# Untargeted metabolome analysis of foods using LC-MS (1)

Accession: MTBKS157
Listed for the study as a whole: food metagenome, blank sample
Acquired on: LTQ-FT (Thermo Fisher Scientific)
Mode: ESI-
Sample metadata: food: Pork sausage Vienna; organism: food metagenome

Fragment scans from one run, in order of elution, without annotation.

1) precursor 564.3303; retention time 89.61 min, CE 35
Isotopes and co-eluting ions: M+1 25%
Intense (20-100%):
504.374, 505.349

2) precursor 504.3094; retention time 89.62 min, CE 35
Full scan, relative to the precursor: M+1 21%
Intense (20-100%):
279.242, 307.369

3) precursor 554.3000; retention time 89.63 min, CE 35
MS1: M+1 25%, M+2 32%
Intense (20-100%):
504.358

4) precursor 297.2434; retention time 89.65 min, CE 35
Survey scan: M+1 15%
Intense (20-100%):
251.231, 279.350
Moderate (5-20%):
181.175, 185.197, 197.241, 209.190, 223.228, 235.286, 237.251

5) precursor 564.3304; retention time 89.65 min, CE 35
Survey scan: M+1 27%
Intense (20-100%):
504.358
Moderate (5-20%):
505.377

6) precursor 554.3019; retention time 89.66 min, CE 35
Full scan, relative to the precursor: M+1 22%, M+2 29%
Intense (20-100%):
504.357

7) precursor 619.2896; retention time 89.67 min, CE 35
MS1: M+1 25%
Intense (20-100%):
223.050, 241.116, 303.308, 315.194
Moderate (5-20%):
259.272, 297.237, 298.364, 333.184, 355.312, 365.081, 601.467
Faint (0-5%):
527.480, 591.417

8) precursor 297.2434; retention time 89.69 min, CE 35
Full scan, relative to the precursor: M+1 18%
Intense (20-100%):
279.317
Moderate (5-20%):
185.161, 197.099, 207.222, 223.284, 225.275, 251.289

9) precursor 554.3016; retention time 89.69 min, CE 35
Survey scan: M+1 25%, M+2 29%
Intense (20-100%):
504.361

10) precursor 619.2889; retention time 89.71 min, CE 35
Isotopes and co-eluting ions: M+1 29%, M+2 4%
Intense (20-100%):
222.918, 303.347, 315.148
Moderate (5-20%):
240.924, 259.199, 297.367, 333.139, 409.494

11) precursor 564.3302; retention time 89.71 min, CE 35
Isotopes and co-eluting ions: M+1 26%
Intense (20-100%):
505.383, 506.392
Moderate (5-20%):
504.499

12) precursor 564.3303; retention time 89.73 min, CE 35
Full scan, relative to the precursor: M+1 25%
Intense (20-100%):
505.430, 506.374
Moderate (5-20%):
504.479

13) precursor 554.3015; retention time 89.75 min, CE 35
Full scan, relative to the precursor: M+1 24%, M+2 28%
Intense (20-100%):
504.386, 505.370, 506.282

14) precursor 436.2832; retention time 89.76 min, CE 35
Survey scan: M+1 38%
Intense (20-100%):
196.098, 239.285, 375.401
Moderate (5-20%):
139.959, 152.956
Faint (0-5%):
417.308

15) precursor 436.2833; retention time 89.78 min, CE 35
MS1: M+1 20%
Intense (20-100%):
195.969, 239.247, 375.275
Moderate (5-20%):
139.977
Faint (0-5%):
417.395

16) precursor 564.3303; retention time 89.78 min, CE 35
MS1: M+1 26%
Intense (20-100%):
505.404, 506.442
Moderate (5-20%):
504.365

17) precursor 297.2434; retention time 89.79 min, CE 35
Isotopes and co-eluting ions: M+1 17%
Intense (20-100%):
197.097, 279.240, 280.248
Moderate (5-20%):
169.120, 179.132, 185.074, 198.120, 251.252
Faint (0-5%):
253.320

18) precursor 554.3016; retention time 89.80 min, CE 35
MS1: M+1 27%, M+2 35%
Intense (20-100%):
504.357, 505.358

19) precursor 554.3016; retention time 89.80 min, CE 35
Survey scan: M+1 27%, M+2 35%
Intense (20-100%):
504.372, 505.387
Moderate (5-20%):
506.369

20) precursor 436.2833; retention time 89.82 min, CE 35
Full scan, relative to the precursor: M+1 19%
Intense (20-100%):
196.054, 239.286, 375.299
Moderate (5-20%):
140.017

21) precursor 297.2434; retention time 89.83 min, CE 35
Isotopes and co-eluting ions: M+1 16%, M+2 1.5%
Intense (20-100%):
197.116, 279.262, 280.312
Moderate (5-20%):
169.109, 179.165, 185.072, 198.223, 251.236

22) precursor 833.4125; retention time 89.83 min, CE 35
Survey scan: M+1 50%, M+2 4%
Intense (20-100%):
698.446, 771.555
Moderate (5-20%):
727.361, 770.937
Faint (0-5%):
815.356

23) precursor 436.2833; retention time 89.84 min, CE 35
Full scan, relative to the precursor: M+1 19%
Intense (20-100%):
195.992, 375.262
Moderate (5-20%):
140.014, 196.944, 376.376
Faint (0-5%):
152.936

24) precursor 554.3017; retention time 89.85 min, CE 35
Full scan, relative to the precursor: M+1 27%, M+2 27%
Intense (20-100%):
504.401, 505.418

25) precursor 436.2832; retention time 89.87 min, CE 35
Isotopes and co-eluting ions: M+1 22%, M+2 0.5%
Intense (20-100%):
196.039, 239.244, 375.305
Moderate (5-20%):
139.952, 197.083, 376.276
Faint (0-5%):
240.303

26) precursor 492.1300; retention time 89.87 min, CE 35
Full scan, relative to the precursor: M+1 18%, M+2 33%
Intense (20-100%):
454.215, 455.309, 456.224

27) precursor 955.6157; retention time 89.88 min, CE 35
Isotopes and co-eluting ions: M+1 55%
Intense (20-100%):
436.341

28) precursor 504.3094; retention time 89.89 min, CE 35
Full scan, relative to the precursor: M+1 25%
Intense (20-100%):
279.267, 280.258, 308.297
Moderate (5-20%):
307.322, 437.352, 469.372, 470.310

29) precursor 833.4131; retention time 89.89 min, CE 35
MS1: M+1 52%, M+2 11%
Intense (20-100%):
698.398, 771.495
Moderate (5-20%):
585.351

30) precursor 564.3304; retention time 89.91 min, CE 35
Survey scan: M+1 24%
Intense (20-100%):
504.372

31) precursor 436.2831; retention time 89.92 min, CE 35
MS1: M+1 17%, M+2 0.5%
Intense (20-100%):
195.979, 239.210, 375.282
Moderate (5-20%):
139.944, 196.975, 376.383

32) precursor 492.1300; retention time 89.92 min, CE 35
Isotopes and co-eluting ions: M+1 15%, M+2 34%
Intense (20-100%):
454.207, 455.346, 456.240

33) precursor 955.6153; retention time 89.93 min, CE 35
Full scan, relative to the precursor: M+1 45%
Intense (20-100%):
436.461

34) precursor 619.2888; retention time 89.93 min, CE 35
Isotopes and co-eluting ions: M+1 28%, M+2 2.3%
Intense (20-100%):
222.988, 241.118, 303.306, 315.104, 333.052
Moderate (5-20%):
259.171, 316.177

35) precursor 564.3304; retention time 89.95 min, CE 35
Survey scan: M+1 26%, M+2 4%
Intense (20-100%):
504.358

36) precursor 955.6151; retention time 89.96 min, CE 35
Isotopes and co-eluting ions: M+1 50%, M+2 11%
Intense (20-100%):
436.346

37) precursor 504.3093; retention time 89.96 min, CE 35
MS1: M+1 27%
Intense (20-100%):
279.282, 436.437
Moderate (5-20%):
468.274

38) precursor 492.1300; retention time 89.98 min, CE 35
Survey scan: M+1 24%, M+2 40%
Intense (20-100%):
454.235, 455.313, 456.213

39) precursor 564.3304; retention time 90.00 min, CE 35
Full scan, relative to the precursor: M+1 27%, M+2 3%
Intense (20-100%):
504.348

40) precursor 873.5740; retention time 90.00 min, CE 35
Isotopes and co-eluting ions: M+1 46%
Intense (20-100%):
436.374
Moderate (5-20%):
423.312, 437.533, 469.462, 521.317, 579.226
Faint (0-5%):
361.378, 841.703, 855.677

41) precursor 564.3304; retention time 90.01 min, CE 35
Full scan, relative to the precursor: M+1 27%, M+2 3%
Intense (20-100%):
504.362, 505.344

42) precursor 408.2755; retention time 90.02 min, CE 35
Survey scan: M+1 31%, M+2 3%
Intense (20-100%):
128.025, 279.236, 364.411, 390.362

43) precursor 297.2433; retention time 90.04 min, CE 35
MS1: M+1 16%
Intense (20-100%):
169.099, 197.107, 279.257
Moderate (5-20%):
179.080, 251.303

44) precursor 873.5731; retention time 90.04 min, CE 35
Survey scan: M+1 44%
Intense (20-100%):
436.445
Moderate (5-20%):
557.389, 837.634
Faint (0-5%):
841.554

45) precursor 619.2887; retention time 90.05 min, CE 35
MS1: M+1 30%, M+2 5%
Intense (20-100%):
223.088, 241.126, 303.300, 315.122
Moderate (5-20%):
259.253, 297.338, 298.261, 333.099

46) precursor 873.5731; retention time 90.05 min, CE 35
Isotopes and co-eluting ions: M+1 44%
Intense (20-100%):
436.404, 437.404
Moderate (5-20%):
510.561, 669.484
Faint (0-5%):
399.134, 815.850

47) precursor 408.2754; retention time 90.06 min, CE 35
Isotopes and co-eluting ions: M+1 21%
Intense (20-100%):
128.000, 279.263, 364.410, 389.327, 390.315

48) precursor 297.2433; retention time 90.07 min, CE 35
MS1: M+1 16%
Intense (20-100%):
197.124, 279.254
Moderate (5-20%):
169.064, 179.146
Faint (0-5%):
113.083

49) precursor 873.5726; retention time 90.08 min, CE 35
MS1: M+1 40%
Intense (20-100%):
436.411
Moderate (5-20%):
823.445

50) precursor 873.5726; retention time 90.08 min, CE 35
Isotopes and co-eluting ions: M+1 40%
Intense (20-100%):
436.402, 437.225
Moderate (5-20%):
355.401, 622.256, 814.554, 855.021
Faint (0-5%):
283.217

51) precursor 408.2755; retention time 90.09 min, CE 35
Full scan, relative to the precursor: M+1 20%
Intense (20-100%):
128.037, 279.299, 364.345, 390.287
Moderate (5-20%):
389.363
